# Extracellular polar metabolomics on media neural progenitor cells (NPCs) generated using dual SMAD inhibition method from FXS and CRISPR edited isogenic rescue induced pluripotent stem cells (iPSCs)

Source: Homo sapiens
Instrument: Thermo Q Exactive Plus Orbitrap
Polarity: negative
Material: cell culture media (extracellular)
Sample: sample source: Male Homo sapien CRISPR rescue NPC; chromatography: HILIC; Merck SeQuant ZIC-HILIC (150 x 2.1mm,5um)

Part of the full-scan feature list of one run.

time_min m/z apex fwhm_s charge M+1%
2.60 329.946 7.3e4 4 - -
2.60 696.552 6.4e4 14 - -
2.60 220.084 6.1e4 4 - -
2.60 474.816 6.0e4 16 - -
2.61 237.992 6.9e4 7 - -
2.63 116.918 2.4e5 6 - -
2.63 118.892 1.9e5 6 - -
2.63 150.001 1.8e5 10 - -
2.63 414.837 1.8e5 20 - -
2.63 212.075 1.2e5 10 - -
2.63 262.819 1.1e5 11 - -
2.63 118.022 9.3e4 8 - -
2.65 80.915 6.5e5 13 - -
2.65 78.917 5.8e5 13 - -
2.65 174.954 3.8e5 41 - -
2.65 122.024 2.0e5 41 - -
2.65 164.897 1.5e5 7 - -
2.65 314.220 1.2e5 7 - -
2.65 364.271 1.2e5 16 1 34
2.65 160.856 1.2e5 9 - -
2.65 335.862 6.0e4 4 - -
2.68 116.893 3.0e5 4 - -
2.68 118.889 2.8e5 14 - -
2.68 228.089 2.7e5 10 - -
2.68 162.041 2.0e5 41 - -
2.68 74.990 1.8e5 10 - -
2.68 230.104 1.6e5 32 - -
2.68 127.039 1.3e5 36 - -
2.68 212.057 1.3e5 14 - -
2.68 123.901 1.2e5 23 - -
2.68 162.853 1.2e5 10 - -
2.68 99.044 1.2e5 8 - -
2.68 106.971 1.2e5 14 - -
2.68 416.834 6.7e4 20 - -
2.68 221.104 6.6e4 6 - -
2.68 323.138 6.2e4 4 - -
2.68 233.104 5.8e4 4 - -
2.68 270.111 5.8e4 7 - -
2.70 125.034 6.5e5 11 - -
2.70 110.035 6.2e5 16 - -
2.70 86.023 6.1e5 16 - -
2.70 162.066 6.1e5 30 - -
2.70 189.077 5.9e5 20 - -
2.70 95.024 5.9e5 16 - -
2.70 138.066 5.5e5 16 - -
2.70 172.062 5.4e5 37 - -
2.70 108.019 5.2e5 16 - -
2.70 146.071 4.9e5 20 - -
2.70 108.055 4.2e5 23 - -
2.70 187.062 4.1e5 41 - -
2.70 111.055 3.7e5 16 - -
2.70 76.003 3.7e5 14 - -
2.70 116.024 3.7e5 19 - -
2.70 160.062 3.7e5 11 - -
2.70 104.974 3.6e5 13 - -
2.70 216.088 3.6e5 37 - -
2.70 160.051 3.6e5 39 - -
2.70 134.071 3.2e5 30 - -
2.70 135.055 3.1e5 34 - -
2.70 200.094 3.1e5 19 - -
2.70 96.055 3.0e5 31 - -
2.70 94.029 3.0e5 41 - -
2.70 183.067 3.0e5 20 - -
2.70 158.046 3.0e5 34 - -
2.70 158.071 2.9e5 24 - -
2.70 162.078 2.7e5 13 - -
2.70 152.045 2.7e5 17 - -
2.70 212.094 2.7e5 10 - -
2.70 214.073 2.7e5 20 - -
2.70 190.073 2.7e5 29 - -
2.70 119.060 2.7e5 26 - -
2.70 165.077 2.6e5 37 - -
2.70 138.030 2.5e5 14 - -
2.70 191.093 2.4e5 16 - -
2.70 201.077 2.3e5 29 - -
2.70 140.045 2.3e5 11 - -
2.70 174.066 2.3e5 23 - -
2.70 204.088 2.3e5 10 - -
2.70 131.070 2.2e5 29 - -
2.70 139.050 2.2e5 31 - -
2.70 167.056 2.2e5 11 - -
2.70 211.073 2.2e5 19 - -
2.70 191.057 2.2e5 34 - -
2.70 166.061 2.1e5 31 - -
2.70 151.061 2.0e5 11 - -
2.70 203.093 2.0e5 33 - -
2.70 98.035 1.9e5 10 - -
2.70 116.034 1.8e5 40 - -
2.70 169.051 1.7e5 20 - -
2.70 116.947 1.6e5 7 - -
2.70 176.082 1.6e5 29 - -
2.70 171.138 1.6e5 39 - -
2.70 178.061 1.6e5 31 - -
2.70 137.046 1.6e5 11 - -
2.70 156.943 1.6e5 39 - -
2.70 94.040 1.5e5 13 - -
2.70 118.004 1.5e5 30 - -
2.70 178.072 1.5e5 10 - -
2.70 142.040 1.4e5 20 - -
2.70 95.013 1.3e5 36 - -
2.70 188.093 1.3e5 29 - -
2.70 177.041 1.3e5 31 - -
2.70 137.071 1.3e5 14 - -
2.70 149.082 1.2e5 10 - -
2.70 123.030 1.1e5 17 - -
2.70 84.019 1.1e5 14 - -
2.70 157.086 1.1e5 29 - -
2.70 165.066 1.0e5 30 - -
2.70 143.070 1.0e5 30 - -
2.70 154.061 9.7e4 9 - -
2.70 187.081 9.0e4 7 - -
2.70 126.055 9.0e4 33 - -
2.70 217.072 8.9e4 26 - -
2.70 149.993 8.0e4 7 - -
2.70 167.045 7.2e4 13 - -
2.70 248.582 6.0e4 4 - -
2.72 185.082 3.0e5 29 - -
2.72 91.021 2.8e5 44 - -
2.72 122.071 1.6e5 16 - -
2.72 144.945 1.5e5 10 - -
2.75 114.055 1.0e5 34 - -
2.75 213.078 1.0e5 30 - -
2.75 90.970 8.5e4 27 - -
2.77 181.991 5.5e5 11 - -
2.77 213.089 4.4e5 20 - -
2.77 184.062 3.3e5 34 - -
2.77 164.082 2.3e5 36 - -
2.77 188.057 2.2e5 34 - -
2.77 158.035 1.6e5 20 - -
2.77 205.072 1.6e5 33 - -
2.77 170.046 1.3e5 13 - -
2.77 218.104 1.2e5 17 - -
2.77 108.032 1.2e5 26 - -
2.77 106.036 1.1e5 7 - -
2.77 106.048 9.9e4 9 - -
2.77 134.006 9.8e4 10 - -
2.77 153.066 8.3e4 7 - -
2.77 168.049 7.9e4 7 - -
2.77 215.056 7.5e4 9 - -
2.77 152.082 7.5e4 6 - -
2.79 94.003 3.8e5 10 - -
2.79 127.050 2.6e5 36 - -
2.79 120.019 2.2e5 20 - -
2.79 146.054 2.1e5 27 - -
2.79 200.057 1.9e5 30 - -
2.79 176.057 1.7e5 34 - -
2.79 100.998 1.6e5 9 - -
2.79 135.019 1.5e5 31 - -
2.79 199.062 1.4e5 30 - -
2.79 182.046 1.4e5 17 - -
2.79 141.066 1.2e5 14 - -
2.79 149.054 1.0e5 16 - -
2.79 92.032 1.0e5 19 - -
2.79 123.066 1.0e5 10 - -
2.79 181.071 9.5e4 16 - -
2.79 146.046 8.4e4 17 - -
2.79 149.071 8.2e4 19 - -
2.79 160.070 8.2e4 14 - -
2.79 111.044 6.5e4 9 - -
2.79 154.050 6.3e4 6 - -
2.79 220.083 6.3e4 3 - -
2.82 140.034 1.1e5 34 - -
2.84 78.966 1.4e5 31 - -
2.84 215.093 1.0e5 22 - -
2.84 234.921 9.8e4 29 - -
2.84 140.071 6.3e4 6 - -
2.87 151.050 2.0e5 40 - -
2.87 162.030 1.6e5 29 - -
2.87 121.003 1.0e5 24 - -
2.87 100.984 9.3e4 30 - -
2.87 106.043 9.0e4 7 - -
2.87 115.029 8.7e4 6 - -
2.87 121.059 7.5e4 7 - -
2.87 127.014 5.8e4 7 - -
2.87 116.042 5.7e4 7 - -
2.89 127.003 7.5e4 14 - -
2.89 174.041 7.1e4 9 - -
2.89 150.055 6.5e4 7 - -
2.89 187.081 6.5e4 7 - -
2.91 192.087 3.4e5 33 - -
2.91 169.097 2.8e5 29 - -
2.91 204.124 1.9e5 17 - -
2.91 162.959 7.4e4 7 - -
2.91 206.046 6.3e4 11 - -
2.94 100.945 3.3e5 9 - -
2.94 179.056 2.1e5 43 - -
2.94 212.075 1.2e5 24 - -
2.94 158.924 9.5e4 6 - -
2.94 152.034 9.2e4 29 - -
2.94 197.082 7.5e4 10 - -
2.94 182.963 6.1e4 10 - -
2.94 220.101 6.1e4 7 - -
2.94 220.084 5.8e4 11 - -
2.96 194.939 1.5e5 26 - -
2.96 139.003 1.1e5 31 - -
2.96 210.931 1.0e5 21 - -
2.96 148.039 9.0e4 13 - -
2.96 103.998 7.7e4 17 - -
2.96 187.098 7.4e4 16 - -
2.99 297.153 4.1e5 147 - -
